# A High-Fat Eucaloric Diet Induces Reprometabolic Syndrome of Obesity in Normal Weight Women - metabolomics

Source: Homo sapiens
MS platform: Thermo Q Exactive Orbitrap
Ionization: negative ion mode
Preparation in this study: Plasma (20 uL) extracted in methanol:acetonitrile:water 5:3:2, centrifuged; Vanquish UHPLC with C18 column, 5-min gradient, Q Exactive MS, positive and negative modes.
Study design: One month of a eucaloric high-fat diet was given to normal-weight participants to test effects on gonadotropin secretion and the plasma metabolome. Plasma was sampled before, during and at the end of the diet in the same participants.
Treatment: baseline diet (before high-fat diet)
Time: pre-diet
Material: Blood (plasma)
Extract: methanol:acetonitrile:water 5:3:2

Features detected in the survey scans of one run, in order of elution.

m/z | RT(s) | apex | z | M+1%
425.131 | 127 | 1.1e5 | - | -
219.102 | 127 | 1.1e5 | - | -
87.839 | 127 | 8.0e4 | - | -
497.168 | 127 | 7.9e4 | - | -
828.577 | 127 | 7.1e4 | - | -
207.139 | 127 | 6.3e4 | - | -
367.199 | 127 | 6.1e4 | - | -
233.155 | 127 | 3.8e4 | - | -
468.191 | 127 | 2.7e5 | 1 | 27
433.152 | 127 | 1.9e5 | - | -
779.564 | 127 | 1.1e5 | - | -
804.575 | 127 | 9.4e4 | - | -
295.228 | 127 | 4.5e4 | - | -
379.198 | 127 | 4.3e4 | - | -
205.123 | 128 | 2.3e5 | - | -
209.118 | 128 | 1.8e5 | - | -
327.218 | 128 | 7.9e4 | - | -
492.282 | 128 | 4.4e4 | - | -
211.134 | 128 | 3.1e5 | - | -
309.208 | 128 | 2.5e5 | - | -
460.206 | 128 | 1.4e5 | - | -
347.226 | 128 | 4.1e4 | - | -
283.109 | 129 | 1.1e5 | - | -
87.839 | 129 | 1.0e5 | - | -
229.181 | 129 | 3.2e5 | - | -
417.268 | 129 | 2.8e5 | - | -
285.186 | 129 | 2.5e5 | 1 | 18
225.110 | 129 | 1.5e5 | - | -
385.171 | 129 | 1.3e5 | - | -
329.176 | 129 | 1.3e5 | - | -
339.236 | 129 | 1.1e5 | - | -
487.419 | 129 | 9.9e4 | - | -
587.239 | 129 | 7.8e4 | - | -
414.169 | 129 | 7.4e4 | - | -
329.234 | 129 | 6.3e4 | - | -
82.947 | 129 | 5.3e4 | - | -
285.207 | 129 | 3.7e5 | 1 | 12
467.252 | 129 | 1.0e5 | - | -
463.328 | 129 | 9.0e4 | - | -
297.207 | 129 | 8.2e4 | - | -
267.197 | 129 | 4.5e4 | - | -
119.034 | 130 | 3.8e5 | - | -
371.244 | 130 | 9.4e4 | - | -
126.030 | 130 | 5.4e4 | - | -
522.391 | 130 | 4.6e4 | - | -
158.975 | 130 | 4.6e4 | - | -
91.020 | 131 | 2.2e5 | - | -
428.874 | 131 | 8.5e4 | - | -
842.592 | 131 | 6.9e4 | - | -
381.196 | 131 | 5.2e4 | - | -
297.047 | 131 | 2.3e5 | - | -
359.084 | 131 | 2.3e5 | - | -
431.177 | 131 | 2.1e5 | - | -
816.578 | 131 | 1.9e5 | 1 | 59
792.579 | 131 | 1.4e5 | 1 | 53
225.149 | 131 | 1.4e5 | - | -
793.548 | 131 | 1.1e5 | - | -
435.279 | 131 | 1.1e5 | - | -
481.266 | 131 | 9.4e4 | - | -
740.520 | 131 | 8.2e4 | - | -
506.137 | 131 | 8.1e4 | - | -
598.371 | 131 | 7.9e4 | - | -
507.369 | 131 | 7.8e4 | - | -
87.951 | 131 | 5.8e4 | - | -
479.119 | 131 | 5.5e4 | - | -
253.181 | 131 | 1.5e5 | - | -
858.527 | 131 | 6.1e4 | - | -
354.265 | 132 | 9.1e4 | - | -
158.035 | 132 | 8.2e4 | - | -
340.250 | 132 | 7.8e4 | - | -
174.086 | 132 | 7.7e4 | - | -
223.134 | 132 | 7.1e4 | - | -
151.070 | 132 | 7.1e4 | - | -
115.014 | 132 | 5.1e4 | - | -
104.024 | 132 | 3.3e5 | - | -
255.197 | 132 | 1.8e5 | - | -
421.300 | 132 | 1.0e5 | - | -
389.257 | 132 | 9.0e4 | - | -
724.528 | 132 | 6.9e4 | - | -
323.223 | 132 | 6.7e4 | - | -
169.061 | 132 | 6.7e4 | - | -
535.406 | 132 | 5.3e4 | - | -
241.181 | 133 | 3.4e5 | - | -
257.176 | 133 | 3.1e5 | - | -
405.305 | 133 | 2.9e5 | - | -
531.249 | 133 | 1.5e5 | - | -
315.254 | 133 | 1.3e5 | - | -
427.182 | 133 | 1.1e5 | - | -
653.359 | 133 | 6.4e4 | - | -
390.278 | 133 | 1.3e5 | - | -
299.223 | 133 | 1.2e5 | - | -
285.186 | 133 | 9.6e4 | - | -
351.181 | 133 | 5.7e4 | - | -
501.435 | 134 | 1.6e5 | - | -
453.322 | 134 | 1.2e5 | - | -
723.518 | 134 | 1.2e5 | - | -
87.839 | 134 | 1.1e5 | - | -
243.197 | 134 | 3.6e5 | - | -
307.194 | 134 | 1.9e5 | - | -
477.344 | 134 | 1.8e5 | - | -
106.036 | 134 | 1.5e5 | - | -
239.126 | 134 | 1.5e5 | - | -
611.405 | 134 | 1.4e5 | - | -
293.213 | 134 | 1.3e5 | - | -
221.154 | 134 | 1.3e5 | - | -
392.293 | 134 | 1.1e5 | - | -
406.308 | 134 | 7.4e4 | - | -
116.931 | 134 | 6.8e4 | - | -
446.242 | 134 | 6.1e4 | - | -
147.055 | 135 | 8.3e4 | - | -
164.065 | 135 | 8.1e4 | - | -
269.116 | 135 | 7.8e4 | - | -
151.070 | 135 | 7.2e4 | - | -
147.075 | 135 | 7.0e4 | - | -
205.109 | 135 | 6.9e4 | - | -
265.121 | 135 | 6.8e4 | - | -
231.089 | 135 | 5.7e4 | - | -
221.104 | 135 | 5.3e4 | - | -
237.149 | 135 | 2.1e5 | - | -
177.041 | 135 | 6.2e4 | - | -
295.228 | 135 | 2.0e5 | - | -
227.201 | 135 | 1.7e5 | - | -
282.111 | 135 | 6.9e4 | - | -
426.188 | 136 | 2.7e5 | - | -
343.192 | 136 | 1.7e5 | - | -
449.295 | 136 | 1.6e5 | - | -
267.197 | 136 | 7.3e4 | - | -
367.214 | 137 | 3.0e5 | 1 | 22
431.318 | 137 | 1.3e5 | - | -
363.255 | 137 | 9.5e4 | - | -
325.239 | 137 | 9.4e4 | - | -
450.297 | 137 | 7.5e4 | - | -
375.319 | 137 | 7.1e4 | - | -
617.483 | 137 | 7.0e4 | - | -
342.265 | 137 | 1.5e5 | - | -
341.174 | 137 | 2.1e5 | - | -
356.281 | 137 | 1.7e5 | - | -
343.268 | 137 | 9.8e4 | - | -
429.302 | 138 | 1.1e5 | - | -
587.239 | 138 | 9.2e4 | - | -
343.171 | 138 | 7.9e4 | - | -
724.528 | 138 | 7.4e4 | - | -
545.210 | 138 | 6.8e4 | - | -
421.263 | 138 | 6.7e4 | - | -
653.359 | 138 | 6.1e4 | - | -
740.520 | 138 | 5.9e4 | - | -
226.110 | 138 | 3.3e5 | - | -
190.109 | 138 | 1.4e5 | - | -
281.127 | 138 | 1.3e5 | - | -
172.087 | 138 | 1.2e5 | - | -
255.136 | 138 | 1.2e5 | - | -
245.116 | 138 | 1.1e5 | - | -
141.066 | 138 | 1.1e5 | - | -
217.120 | 138 | 1.0e5 | - | -
169.061 | 138 | 9.4e4 | - | -
217.109 | 138 | 9.3e4 | - | -
166.040 | 138 | 3.4e5 | - | -
149.008 | 138 | 1.5e5 | - | -
387.098 | 138 | 1.4e5 | - | -
433.103 | 138 | 1.3e5 | - | -
701.534 | 138 | 1.2e5 | - | -
367.225 | 138 | 1.1e5 | - | -
135.038 | 138 | 8.6e4 | - | -
793.550 | 138 | 8.5e4 | - | -
186.067 | 139 | 8.0e4 | - | -
702.598 | 139 | 7.4e4 | - | -
657.336 | 139 | 7.5e4 | - | -
87.951 | 139 | 6.2e4 | - | -
743.544 | 139 | 7.7e4 | - | -
113.071 | 140 | 8.9e4 | - | -
339.254 | 140 | 9.9e4 | - | -
124.058 | 140 | 8.2e4 | - | -
387.294 | 140 | 5.8e4 | - | -
467.233 | 140 | 3.0e5 | - | -
283.228 | 140 | 8.3e4 | - | -
116.931 | 140 | 7.8e4 | - | -
184.915 | 140 | 6.5e4 | - | -
157.086 | 140 | 6.4e4 | - | -
551.363 | 140 | 6.4e4 | - | -
216.854 | 141 | 6.7e4 | - | -
171.102 | 141 | 5.8e4 | - | -
211.098 | 141 | 8.2e4 | - | -
75.007 | 141 | 8.0e4 | - | -
139.070 | 141 | 8.0e4 | - | -
285.244 | 141 | 7.6e4 | - | -
671.351 | 141 | 6.4e4 | - | -
803.565 | 141 | 6.1e4 | - | -
250.145 | 142 | 3.1e5 | - | -
521.259 | 142 | 1.8e5 | - | -
94.028 | 142 | 1.1e5 | - | -
347.263 | 142 | 6.8e4 | - | -
257.212 | 142 | 2.2e5 | - | -
456.270 | 142 | 1.9e5 | - | -
307.143 | 142 | 1.5e5 | - | -
192.088 | 142 | 1.4e5 | - | -
409.262 | 142 | 1.2e5 | - | -
77.013 | 142 | 1.0e5 | - | -
276.100 | 142 | 9.4e4 | - | -
472.259 | 142 | 8.6e4 | - | -
175.081 | 142 | 8.6e4 | - | -
549.290 | 142 | 8.6e4 | - | -
168.077 | 142 | 8.4e4 | - | -
189.097 | 142 | 8.3e4 | - | -
162.030 | 142 | 7.7e4 | - | -
535.407 | 142 | 7.2e4 | - | -
271.132 | 143 | 7.1e4 | - | -
232.120 | 143 | 7.0e4 | - | -
527.201 | 143 | 6.2e4 | - | -
780.521 | 143 | 1.3e5 | - | -
545.264 | 143 | 1.1e5 | - | -
87.839 | 143 | 1.1e5 | - | -
375.319 | 143 | 7.3e4 | - | -
467.321 | 143 | 5.9e4 | - | -
389.258 | 143 | 1.4e5 | - | -
481.354 | 143 | 7.8e4 | - | -
136.087 | 143 | 7.4e4 | - | -
249.186 | 144 | 2.4e5 | - | -
72.992 | 144 | 7.8e4 | - | -
529.466 | 144 | 2.7e5 | 1 | 42
443.280 | 144 | 2.6e5 | - | -
607.444 | 144 | 1.9e5 | - | -
267.158 | 144 | 1.6e5 | - | -
275.202 | 145 | 1.9e5 | - | -
124.058 | 145 | 7.9e4 | - | -
215.068 | 145 | 9.4e4 | - | -
154.040 | 145 | 8.6e4 | - | -
84.019 | 145 | 8.0e4 | - | -
162.030 | 145 | 7.7e4 | - | -
396.348 | 145 | 8.4e4 | - | -
163.098 | 146 | 1.8e5 | - | -
209.083 | 146 | 1.0e5 | - | -
218.068 | 146 | 1.0e5 | - | -
178.081 | 146 | 8.1e4 | - | -
220.084 | 146 | 8.0e4 | - | -
244.120 | 146 | 7.9e4 | - | -
253.084 | 146 | 6.7e4 | - | -
320.138 | 146 | 6.2e4 | - | -
192.077 | 146 | 1.7e5 | - | -
149.082 | 146 | 3.8e5 | - | -
215.105 | 146 | 3.4e5 | - | -
202.109 | 146 | 3.2e5 | - | -
67.029 | 146 | 3.0e5 | - | -
81.044 | 146 | 3.0e5 | - | -
110.071 | 146 | 2.5e5 | - | -
112.050 | 146 | 2.2e5 | - | -
253.121 | 146 | 2.2e5 | - | -
93.044 | 146 | 1.9e5 | - | -
125.054 | 146 | 1.9e5 | - | -
555.482 | 146 | 1.6e5 | - | -
137.082 | 146 | 1.5e5 | - | -
148.087 | 146 | 1.4e5 | - | -
97.003 | 146 | 1.3e5 | - | -
246.100 | 146 | 1.2e5 | - | -
77.013 | 146 | 1.0e5 | - | -
123.030 | 146 | 1.0e5 | - | -
295.143 | 146 | 9.2e4 | - | -
100.003 | 146 | 8.4e4 | - | -
268.096 | 146 | 8.2e4 | - | -
186.086 | 146 | 7.8e4 | - | -
107.060 | 146 | 7.1e4 | - | -
256.095 | 146 | 6.4e4 | - | -
149.035 | 146 | 6.1e4 | - | -
176.093 | 147 | 3.7e5 | - | -
535.274 | 147 | 1.7e5 | - | -
377.274 | 147 | 1.6e5 | - | -
299.202 | 147 | 1.5e5 | - | -
598.371 | 147 | 1.4e5 | - | -
341.270 | 147 | 1.4e5 | - | -
256.132 | 147 | 1.1e5 | - | -
671.351 | 147 | 1.1e5 | - | -
633.460 | 147 | 1.0e5 | - | -
129.975 | 147 | 8.0e4 | - | -
495.318 | 147 | 7.5e4 | - | -
527.254 | 147 | 1.5e5 | - | -
463.344 | 147 | 9.5e4 | - | -
509.363 | 147 | 7.5e4 | - | -
240.059 | 147 | 1.4e5 | - | -
231.089 | 147 | 1.0e5 | - | -
309.122 | 147 | 6.1e4 | - | -
165.040 | 148 | 3.0e5 | - | -
223.028 | 148 | 1.8e5 | - | -
779.518 | 148 | 2.1e5 | - | -
509.261 | 148 | 1.9e5 | - | -
492.282 | 148 | 1.7e5 | - | -
483.369 | 148 | 1.0e5 | - | -
347.263 | 148 | 9.5e4 | - | -
513.238 | 148 | 1.2e5 | - | -
723.517 | 148 | 8.5e4 | - | -
303.112 | 148 | 6.6e4 | - | -
106.047 | 149 | 6.8e4 | - | -
212.057 | 149 | 6.0e4 | - | -
214.109 | 149 | 3.2e5 | - | -
240.089 | 149 | 1.4e5 | - | -
375.269 | 149 | 1.4e5 | - | -
178.073 | 149 | 1.4e5 | - | -
152.082 | 149 | 1.3e5 | - | -
120.043 | 149 | 1.3e5 | - | -
468.235 | 149 | 1.3e5 | - | -
446.242 | 149 | 1.2e5 | - | -
137.054 | 149 | 1.2e5 | - | -
389.289 | 149 | 1.1e5 | - | -
126.030 | 149 | 9.6e4 | - | -
549.290 | 149 | 9.5e4 | - | -
135.075 | 149 | 8.9e4 | - | -
724.528 | 149 | 8.8e4 | - | -
284.127 | 149 | 8.7e4 | - | -
211.081 | 149 | 7.5e4 | - | -
121.059 | 149 | 3.1e5 | - | -
175.098 | 149 | 2.9e5 | - | -
267.112 | 149 | 1.3e5 | - | -
147.074 | 149 | 1.1e5 | - | -
205.109 | 149 | 8.6e4 | - | -
144.922 | 149 | 7.7e4 | - | -
116.932 | 149 | 7.6e4 | - | -
217.109 | 149 | 7.5e4 | - | -
361.278 | 150 | 1.5e5 | - | -
217.120 | 150 | 7.7e4 | - | -
227.069 | 150 | 6.8e4 | - | -
207.105 | 150 | 8.4e4 | - | -
298.247 | 150 | 7.6e4 | - | -
332.138 | 151 | 7.5e4 | - | -
224.094 | 151 | 3.9e5 | - | -
187.098 | 151 | 3.3e5 | - | -
228.089 | 151 | 2.9e5 | - | -
292.132 | 151 | 1.4e5 | - | -
296.127 | 151 | 1.0e5 | - | -
235.074 | 151 | 9.4e4 | - | -
268.095 | 151 | 8.6e4 | - | -
267.137 | 151 | 6.5e4 | - | -
517.390 | 151 | 1.3e5 | - | -
465.359 | 151 | 1.1e5 | - | -
112.998 | 151 | 6.8e4 | - | -
743.544 | 151 | 5.9e4 | - | -
345.205 | 152 | 1.8e5 | - | -
387.294 | 152 | 8.2e4 | - | -
116.924 | 152 | 7.9e4 | - | -
116.034 | 152 | 6.3e4 | - | -
607.513 | 152 | 3.2e5 | 1 | 49
685.491 | 152 | 2.1e5 | - | -
256.095 | 152 | 7.0e4 | - | -
84.019 | 152 | 7.0e4 | - | -
127.014 | 152 | 6.6e4 | - | -
323.223 | 152 | 2.0e5 | - | -
174.041 | 152 | 9.1e4 | - | -
123.030 | 152 | 8.9e4 | - | -
124.058 | 152 | 8.1e4 | - | -
124.014 | 152 | 1.0e5 | - | -
113.071 | 152 | 7.4e4 | - | -
239.202 | 153 | 2.2e5 | - | -
171.102 | 153 | 2.2e5 | - | -
481.303 | 153 | 8.3e4 | - | -
611.330 | 153 | 2.3e5 | - | -
443.317 | 153 | 9.6e4 | - | -
313.239 | 153 | 1.1e5 | - | -
740.519 | 153 | 7.2e4 | - | -
126.066 | 154 | 8.0e4 | - | -
186.086 | 154 | 7.6e4 | - | -
146.965 | 154 | 6.4e4 | - | -
285.244 | 154 | 6.3e4 | - | -
84.020 | 154 | 6.2e4 | - | -
243.100 | 154 | 3.0e5 | - | -
106.043 | 154 | 2.7e5 | - | -
129.045 | 154 | 1.7e5 | - | -
160.087 | 154 | 1.6e5 | - | -
290.116 | 154 | 1.1e5 | - | -
250.085 | 154 | 1.1e5 | - | -
157.086 | 154 | 1.1e5 | - | -
319.143 | 154 | 9.9e4 | - | -
106.047 | 154 | 9.7e4 | - | -
213.097 | 154 | 9.7e4 | - | -
192.088 | 154 | 8.4e4 | - | -
135.075 | 154 | 7.7e4 | - | -
149.035 | 154 | 7.4e4 | - | -
189.097 | 154 | 7.2e4 | - | -
285.111 | 154 | 6.9e4 | - | -
311.296 | 154 | 2.9e5 | - | -
66.008 | 154 | 2.6e5 | - | -
238.110 | 154 | 1.4e5 | - | -
162.086 | 154 | 1.3e5 | - | -
268.096 | 154 | 1.0e5 | - | -
141.066 | 154 | 9.4e4 | - | -
227.068 | 154 | 9.3e4 | - | -
256.095 | 154 | 8.8e4 | - | -
332.138 | 154 | 8.2e4 | - | -
212.057 | 154 | 8.2e4 | - | -
303.112 | 154 | 7.8e4 | - | -
206.068 | 154 | 7.5e4 | - | -
265.096 | 154 | 6.4e4 | - | -
146.046 | 155 | 3.1e5 | - | -
413.291 | 155 | 9.4e4 | - | -
129.975 | 155 | 9.1e4 | - | -
273.111 | 155 | 7.7e4 | - | -
212.069 | 155 | 7.6e4 | - | -
317.127 | 155 | 7.3e4 | - | -
240.108 | 155 | 6.0e4 | - | -
168.077 | 155 | 6.8e4 | - | -
389.331 | 156 | 1.3e5 | - | -
154.040 | 156 | 9.7e4 | - | -
139.061 | 156 | 9.1e4 | - | -
831.676 | 156 | 7.5e4 | - | -
